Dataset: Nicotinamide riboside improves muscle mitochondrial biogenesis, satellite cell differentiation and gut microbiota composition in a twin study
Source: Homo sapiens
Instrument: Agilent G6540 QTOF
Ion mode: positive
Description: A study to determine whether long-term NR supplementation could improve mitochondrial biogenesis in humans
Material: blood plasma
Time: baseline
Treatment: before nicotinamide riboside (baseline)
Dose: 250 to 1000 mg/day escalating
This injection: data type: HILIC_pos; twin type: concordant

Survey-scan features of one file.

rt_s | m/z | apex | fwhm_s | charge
25 | 1194.818 | 5.9e3 | 2 | 1
26 | 515.414 | 1.3e6 | 2 | 1
26 | 663.455 | 1.3e6 | 2 | 1
26 | 532.441 | 1.2e6 | 2 | 1
26 | 604.461 | 5.9e4 | 2 | 1
26 | 537.396 | 5.5e4 | 2 | 1
26 | 553.369 | 2.9e4 | 2 | 1
26 | 621.311 | 2.5e4 | 2 | -
26 | 329.215 | 2.1e4 | 2 | -
26 | 707.491 | 1.9e4 | 2 | 1
26 | 647.459 | 1.6e4 | 3 | 1
26 | 499.436 | 1.3e4 | 2 | -
26 | 607.391 | 1.3e4 | 2 | -
26 | 750.407 | 9.3e3 | 2 | -
26 | 721.507 | 5.7e3 | 2 | -
26 | 801.553 | 4.9e3 | 2 | -
26 | 587.435 | 4.7e3 | 4 | 1
26 | 347.226 | 3.9e3 | 2 | -
26 | 430.378 | 6.0e4 | 4 | -
26 | 431.179 | 5.6e4 | 2 | 1
26 | 429.373 | 4.2e4 | 2 | -
26 | 637.306 | 4.0e4 | 2 | 1
26 | 654.333 | 3.6e4 | 2 | 1
26 | 531.408 | 2.6e4 | 2 | -
26 | 552.431 | 1.9e4 | 2 | 1
26 | 369.351 | 1.5e4 | 2 | -
26 | 566.411 | 1.3e4 | 2 | -
26 | 565.405 | 1.3e4 | 2 | -
26 | 473.318 | 1.2e4 | 2 | -
26 | 549.410 | 9.9e3 | 2 | -
26 | 445.368 | 9.5e3 | 2 | -
26 | 567.418 | 8.5e3 | 3 | -
26 | 571.447 | 7.2e3 | 4 | 1
26 | 550.414 | 7.2e3 | 2 | -
26 | 530.312 | 6.5e3 | 2 | -
27 | 228.197 | 2.1e5 | 2 | 1
27 | 226.181 | 2.1e5 | 3 | 1
27 | 244.192 | 8.5e4 | 2 | 1
27 | 338.343 | 5.1e4 | 2 | 1
27 | 208.170 | 3.4e4 | 4 | -
27 | 714.371 | 2.0e4 | 2 | 1
27 | 742.402 | 1.8e4 | 2 | 1
27 | 198.186 | 1.6e4 | 2 | -
27 | 797.490 | 1.1e4 | 2 | 1
27 | 399.251 | 1.0e4 | 2 | -
27 | 269.227 | 9.3e3 | 2 | -
27 | 728.386 | 8.8e3 | 2 | -
27 | 694.331 | 7.8e3 | 2 | -
27 | 191.144 | 7.8e3 | 2 | -
27 | 368.317 | 7.4e3 | 2 | -
27 | 401.341 | 6.8e3 | 2 | -
27 | 242.176 | 5.7e3 | 2 | -
27 | 254.213 | 5.2e3 | 2 | -
27 | 214.181 | 4.8e3 | 4 | -
27 | 896.297 | 4.7e3 | 2 | -
27 | 193.159 | 4.6e3 | 4 | -
27 | 639.189 | 4.0e3 | 2 | 3
27 | 211.170 | 3.8e3 | 2 | -
27 | 342.192 | 3.5e3 | 2 | -
27 | 568.297 | 3.3e6 | 2 | 1
27 | 585.272 | 1.7e6 | 2 | 1
27 | 640.319 | 1.8e5 | 2 | 1
27 | 586.219 | 1.7e5 | 2 | 1
27 | 584.264 | 1.2e5 | 3 | -
27 | 299.140 | 1.1e5 | 2 | 1
27 | 816.424 | 9.7e4 | 2 | 1
27 | 392.192 | 9.5e4 | 2 | 1
27 | 577.483 | 9.1e4 | 2 | 1
27 | 177.055 | 8.0e4 | 3 | 1
27 | 223.097 | 6.6e4 | 3 | 1
27 | 575.467 | 6.1e4 | 2 | 1
27 | 622.309 | 6.0e4 | 3 | 1
27 | 281.248 | 4.6e4 | 2 | 1
27 | 595.494 | 4.4e4 | 2 | 1
27 | 279.232 | 2.6e4 | 2 | 1
27 | 593.478 | 2.6e4 | 2 | 1
27 | 149.023 | 2.4e4 | 3 | -
27 | 299.259 | 2.4e4 | 2 | -
27 | 573.452 | 2.3e4 | 2 | 1
27 | 581.240 | 2.1e4 | 2 | 1
27 | 595.308 | 2.1e4 | 2 | 1
27 | 436.218 | 1.8e4 | 2 | -
27 | 591.462 | 1.7e4 | 2 | -
27 | 583.255 | 1.7e4 | 2 | -
27 | 557.456 | 1.4e4 | 2 | 1
27 | 573.252 | 1.4e4 | 2 | -
27 | 464.213 | 1.3e4 | 2 | -
27 | 297.243 | 1.2e4 | 3 | -
27 | 312.159 | 1.1e4 | 4 | -
27 | 619.495 | 1.0e4 | 2 | 1
27 | 394.071 | 8.9e3 | 2 | -
27 | 386.218 | 8.9e3 | 2 | -
27 | 450.234 | 8.4e3 | 2 | -
27 | 617.476 | 7.9e3 | 2 | 1
27 | 515.235 | 7.4e3 | 2 | -
27 | 283.109 | 7.2e3 | 2 | -
27 | 452.393 | 7.1e3 | 3 | 1
27 | 888.445 | 6.7e3 | 2 | -
27 | 99.044 | 6.4e3 | 2 | -
27 | 712.341 | 6.4e3 | 2 | -
